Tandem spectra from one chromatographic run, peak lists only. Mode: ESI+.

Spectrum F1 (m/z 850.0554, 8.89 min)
164.9574/6
226.9112/5
276.9703/5
285.0222/5
297.9258/7
315.9464/6
318.9135/5
323.1751/6
344.9347/6
359.9334/7
418.9921/5
441.8158/6
471.9687/5
543.9747/5
655.9733/5
675.9728/16
677.9859/5
807.9002/16
808.0024/100
809.0050/19
846.6367/6
848.1178/6

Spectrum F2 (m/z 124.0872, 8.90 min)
124.0671/11
124.0885/100

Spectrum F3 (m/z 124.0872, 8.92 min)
123.0893/4
124.0850/100

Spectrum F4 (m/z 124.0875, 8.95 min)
86.9257/9
124.0859/100

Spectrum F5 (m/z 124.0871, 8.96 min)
123.0531/11
123.0929/29
124.0897/100

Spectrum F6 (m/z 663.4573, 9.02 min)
251.0441/7
307.1126/11
327.0746/22
328.0790/7
328.1007/8
383.0888/13
383.1414/72
384.1353/11
439.2028/74
440.2060/11
495.2096/8
495.2721/88
496.2719/25
551.3275/50
552.3281/15
566.5195/7
607.3755/16
607.4106/34
608.2706/9
608.3957/13
661.5781/7
663.4527/100

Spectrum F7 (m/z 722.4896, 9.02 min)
327.0810/10
328.0834/6
383.1432/10
422.2990/4
439.2110/31
440.2085/12
495.2669/33
496.2593/13
497.2906/4
551.3292/19
551.4371/5
551.4974/11
552.3285/11
607.3875/17
607.4784/5
608.3998/10
663.3511/6
663.4524/100
664.4582/36
665.4474/6
685.4231/9
686.4079/5

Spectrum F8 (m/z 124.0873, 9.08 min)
123.0966/18
124.0852/100

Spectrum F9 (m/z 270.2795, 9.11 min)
211.1510/17
270.2784/100

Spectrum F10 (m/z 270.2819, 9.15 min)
156.9412/8
270.2793/100

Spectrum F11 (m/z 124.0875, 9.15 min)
123.9637/11
124.0848/100

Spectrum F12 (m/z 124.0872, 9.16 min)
97.8653/4
105.9613/9
124.0879/100

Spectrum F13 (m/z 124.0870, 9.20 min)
124.0870/100

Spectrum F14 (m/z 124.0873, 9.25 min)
100.7527/13
124.0887/100

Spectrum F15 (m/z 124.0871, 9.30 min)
115.9675/5
124.0872/100

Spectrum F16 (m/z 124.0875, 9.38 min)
111.0620/7
124.0878/100

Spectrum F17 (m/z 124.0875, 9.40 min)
123.0916/11
124.0873/100

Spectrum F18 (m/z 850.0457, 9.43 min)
138.0629/9
227.9303/10
247.9319/8
250.9185/8
275.1058/7
319.9140/8
337.9205/9
339.9281/13
340.9149/15
409.9353/8
445.1037/14
471.9524/9
481.0080/8
530.4764/8
563.9490/8
675.9811/26
807.7699/10
807.8818/9
807.9891/100
808.3609/9
809.0106/27
810.0189/8

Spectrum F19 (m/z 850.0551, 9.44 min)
236.9567/11
256.9669/9
317.9398/9
318.9302/7
319.9356/10
324.8991/7
339.9434/10
355.9556/9
359.9484/8
383.9352/6
418.0162/8
440.0024/7
441.9865/10
471.9616/8
543.9553/11
563.9794/8
583.9721/9
675.9860/15
807.9916/100
809.0092/17
809.9708/8
850.0515/53

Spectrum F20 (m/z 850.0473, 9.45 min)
117.0892/5
175.9863/5
200.0115/5
203.1277/5
232.9274/7
255.2374/6
285.0096/5
338.9164/5
347.9794/5
355.0279/5
359.9451/6
373.0680/5
563.9523/8
635.9861/7
655.9821/5
675.9865/15
807.8692/8
807.9958/100
808.9560/10
809.0024/15
816.2087/5
850.0565/20

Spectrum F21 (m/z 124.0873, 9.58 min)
123.0902/8
124.0423/11
124.0884/100
124.5587/2

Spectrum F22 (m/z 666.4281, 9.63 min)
297.0822/7
327.0843/23
328.0822/7
329.0907/6
367.1833/7
383.1452/33
384.1452/6
439.2035/10
440.2050/13
495.1761/10
495.2624/66
496.2649/15
527.8921/7
551.3223/29
552.3228/10
607.3854/100
608.2935/6
608.3503/11
608.3921/39
629.3718/16
663.4529/7
664.4645/8

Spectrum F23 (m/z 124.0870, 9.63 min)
83.0603/14
124.0891/100

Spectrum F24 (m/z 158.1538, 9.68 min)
117.9590/14
135.9672/12
158.1565/100

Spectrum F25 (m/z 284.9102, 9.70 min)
186.1518/9
202.8625/16
217.8821/15
230.8812/20
233.9007/33
235.8842/9
238.8806/20
239.0943/13
239.1662/13
243.8822/9
244.8818/10
249.8894/12
251.9019/20
253.8950/12
256.8893/38
261.8956/100
263.8913/22
266.2608/12
279.9039/77
280.9161/22
281.8988/20
281.9231/15

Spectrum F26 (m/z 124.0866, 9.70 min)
92.2791/6
124.0852/100

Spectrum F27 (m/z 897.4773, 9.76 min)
161.0951/9
163.1120/63
164.1097/10
179.0717/10
205.1213/20
219.1625/12
249.1066/12
457.1163/8
472.2321/8
563.2291/100
564.2273/18
565.2026/8
619.2829/48
620.2729/16
620.3097/21
675.3490/33
676.3740/15
729.2948/56
730.2659/13
730.3074/9
785.3798/9
786.3832/10

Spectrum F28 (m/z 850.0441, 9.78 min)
210.9202/2
245.9504/3
249.9093/2
319.9420/5
359.9461/3
431.9599/3
436.9359/2
449.9670/2
451.9014/2
471.9643/3
543.9496/3
563.9641/4
635.9697/4
675.9557/17
676.9636/4
695.9726/3
807.8551/2
808.0034/100
808.1395/3
809.0002/17
809.9985/3
850.0444/43

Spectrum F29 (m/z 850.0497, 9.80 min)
116.9979/5
245.9385/3
248.9170/5
299.9241/3
317.9475/3
319.9243/4
320.9240/3
324.9328/4
328.9828/6
359.9094/5
359.9489/4
429.9467/4
451.9441/4
543.9527/8
544.9389/5
675.9945/12
807.7897/4
807.8446/4
808.0057/100
809.0074/21
809.9682/7
850.0441/50

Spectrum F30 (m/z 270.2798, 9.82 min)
128.1547/4
270.2759/100

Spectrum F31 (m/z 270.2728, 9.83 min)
133.0057/19
158.0133/14
270.2740/100

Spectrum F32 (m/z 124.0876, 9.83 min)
124.0689/13
124.0880/100

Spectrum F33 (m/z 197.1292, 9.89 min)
197.1289/100
197.2376/3

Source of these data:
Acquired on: maXis
Run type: blank
Data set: Staphylococcus healthy skin isolates
MassIVE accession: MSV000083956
